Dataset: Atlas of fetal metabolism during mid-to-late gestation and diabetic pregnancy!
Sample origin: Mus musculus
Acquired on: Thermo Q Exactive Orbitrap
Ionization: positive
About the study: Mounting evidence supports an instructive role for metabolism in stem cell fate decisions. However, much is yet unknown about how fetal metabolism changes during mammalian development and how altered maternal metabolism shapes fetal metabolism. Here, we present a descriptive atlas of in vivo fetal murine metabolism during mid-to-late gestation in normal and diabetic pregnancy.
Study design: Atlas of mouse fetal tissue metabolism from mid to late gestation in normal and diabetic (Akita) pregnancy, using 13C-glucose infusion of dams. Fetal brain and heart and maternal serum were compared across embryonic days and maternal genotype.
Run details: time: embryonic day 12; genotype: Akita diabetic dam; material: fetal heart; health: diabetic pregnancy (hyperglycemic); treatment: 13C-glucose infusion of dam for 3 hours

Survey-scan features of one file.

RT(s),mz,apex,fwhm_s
700,353.2056,5.9e3,62
703,372.2148,6.8e4,21
703,164.1277,5.5e4,27
703,212.1770,5.3e4,55
703,183.1098,3.7e4,24
703,212.0187,2.4e4,24
703,186.9436,2.0e4,83
703,243.1569,1.6e4,28
703,205.0921,1.5e4,21
703,196.1173,1.2e4,102
703,262.1427,1.1e4,469
703,116.1070,1.0e4,48
703,162.1251,9.4e3,17
703,281.0862,8.5e3,17
703,218.1493,7.1e3,14
703,205.1178,6.7e3,78
703,428.0347,6.5e3,31
703,206.1387,6.1e3,72
703,106.9716,6.0e3,48
703,194.9968,5.7e3,38
703,220.1770,5.6e3,83
703,268.8923,5.4e3,38
706,261.1201,3.3e4,97
706,523.9961,1.1e4,31
706,178.9857,9.7e3,117
706,166.9745,9.4e3,100
706,297.9595,9.3e3,62
706,233.9997,9.1e3,17
706,216.1589,6.0e3,38
706,182.1170,5.8e3,35
710,202.9210,2.0e4,90
710,291.0675,1.6e4,96
713,193.0943,5.4e4,96
713,254.1603,1.5e4,42
713,187.0960,8.7e3,110
713,186.1120,8.3e3,117
713,226.9357,6.7e3,65
713,201.1229,6.2e3,58
713,110.0600,5.9e3,38
713,198.0066,5.8e3,48
713,447.3450,5.8e3,45
713,179.0099,5.6e3,28
713,140.9711,5.5e3,24
717,212.1385,1.9e4,31
717,487.2111,1.2e4,27
717,219.9825,1.0e4,79
717,213.1116,5.5e3,45
720,325.1592,1.2e5,27
720,128.9533,5.6e4,93
720,144.9270,2.2e4,93
720,122.0062,2.1e4,96
720,168.9456,2.1e4,90
720,120.9721,1.7e4,93
720,162.9065,1.5e4,31
720,184.8886,9.2e3,28
720,369.1228,7.1e3,14
724,347.1409,3.2e4,27
724,256.0580,2.9e4,96
724,203.9552,1.9e4,90
724,202.0680,9.0e3,48
724,96.9575,8.8e3,93
724,138.0658,5.1e3,24
727,163.0324,1.2e4,93
727,198.0005,8.4e3,79
727,197.0080,7.2e3,79
727,244.9320,6.1e3,21
727,246.9212,5.9e3,24
727,203.9330,5.0e3,17
730,232.1172,7.2e3,123
734,146.1285,9.2e3,41
734,142.1223,8.9e3,479
734,124.0407,6.9e3,24
737,91.0542,6.7e3,24
737,118.0518,6.4e3,27
737,165.0700,6.2e3,34
737,213.0633,5.9e3,58
741,147.0943,1.0e5,30
741,84.0811,6.8e4,13
741,212.1743,6.0e4,30
741,231.0685,3.8e4,44
741,212.0502,2.3e4,40
741,311.0343,2.1e4,40
741,229.0733,1.5e4,33
741,191.1635,1.1e4,110
741,146.1172,1.1e4,180
741,202.1435,1.1e4,408
741,202.1066,8.8e3,542
741,596.2886,8.2e3,128
744,147.1309,1.6e5,27
744,147.0643,1.6e5,16
744,212.1284,1.1e5,91
744,147.1046,6.3e4,33
744,212.0126,6.2e4,58
744,267.0707,4.8e4,33
744,251.1341,4.5e4,40
744,289.0524,4.5e4,40
744,173.1088,4.1e4,33
744,423.1811,3.9e4,33
744,212.0648,3.3e4,54
744,147.0979,3.1e4,20
744,337.1684,2.8e4,30
744,212.0693,2.4e4,40
744,147.1008,2.3e4,30
744,267.0584,1.7e4,36
744,483.2729,1.7e4,17
744,204.1337,1.2e4,17
744,499.2510,1.1e4,20
744,104.0428,9.9e3,157
744,377.1605,9.7e3,13
744,380.1694,9.1e3,33
744,189.0810,9.1e3,20
744,396.1457,9.0e3,26
744,324.0618,8.5e3,33
744,150.0263,7.9e3,68
744,113.0597,7.6e3,120
744,129.0656,7.3e3,301
744,250.1004,7.1e3,23
747,315.1991,1.4e5,20
747,191.1020,1.2e5,23
747,212.0616,1.1e5,68
747,337.1809,9.2e4,23
747,212.1308,8.7e4,26
747,185.0681,7.4e4,23
747,213.0937,7.4e4,64
747,359.1628,5.8e4,23
747,315.1865,5.6e4,23
747,129.1020,5.6e4,23
747,331.1638,4.4e4,23
747,340.1884,3.4e4,23
747,435.1574,2.9e4,20
747,207.0503,2.4e4,36
747,413.1629,2.4e4,23
747,402.1629,2.3e4,33
747,477.2689,2.3e4,20
747,461.2913,2.1e4,13
747,369.0547,2.1e4,27
747,225.0514,2.0e4,36
747,475.1676,1.6e4,17
747,112.0757,1.4e4,26
747,273.0675,1.4e4,37
747,285.0683,1.3e4,33
747,195.0907,1.1e4,23
747,230.1967,9.1e3,30
747,457.1397,9.0e3,23
747,413.1753,8.9e3,17
747,153.1270,8.6e3,356
747,500.1397,8.3e3,27
747,478.1584,8.0e3,16
747,423.2471,5.2e3,30
750,147.1063,1.6e5,27
750,148.1095,1.5e5,23
750,147.1172,6.7e4,27
750,267.1119,5.7e4,36
750,147.1200,5.3e4,26
750,226.0854,4.0e4,33
750,147.1257,3.7e4,20
750,147.1028,3.3e4,27
750,317.2171,3.3e4,30
750,210.1079,3.2e4,33
750,147.1359,3.1e4,33
750,207.0913,2.8e4,33
750,353.1458,2.2e4,33
750,168.0683,1.9e4,33
750,238.1791,1.6e4,332
750,385.2429,1.3e4,20
750,199.1313,1.2e4,13
750,130.0692,1.1e4,23
750,435.1446,1.1e4,23
750,291.0779,1.1e4,27
750,169.0699,9.5e3,20
750,184.1329,8.9e3,468
750,462.2460,8.4e3,13
750,118.0723,8.3e3,133
750,353.2056,8.2e3,284
750,392.2859,8.1e3,400
750,153.0502,7.3e3,99
750,536.1634,6.9e3,61
750,288.2523,6.9e3,78
754,147.0657,1.3e5,17
754,344.0574,1.1e5,20
754,468.1807,8.6e4,13
754,147.1613,7.0e4,30
754,147.0875,6.0e4,27
754,266.0777,3.5e4,44
754,490.1631,2.9e4,17
754,216.6310,1.2e4,20
754,290.2678,1.1e4,506
754,394.1877,9.4e3,87
754,187.1072,9.2e3,342
754,159.1236,8.4e3,166
754,211.0719,8.1e3,27
754,129.0907,7.7e3,64
757,251.1593,2.3e5,27
757,257.1793,1.3e5,23
757,252.1626,7.2e4,20
757,253.1659,5.1e4,23
757,209.0742,4.3e4,44
757,254.1691,3.9e4,23
757,174.1232,3.9e4,23
757,147.0890,3.4e4,23
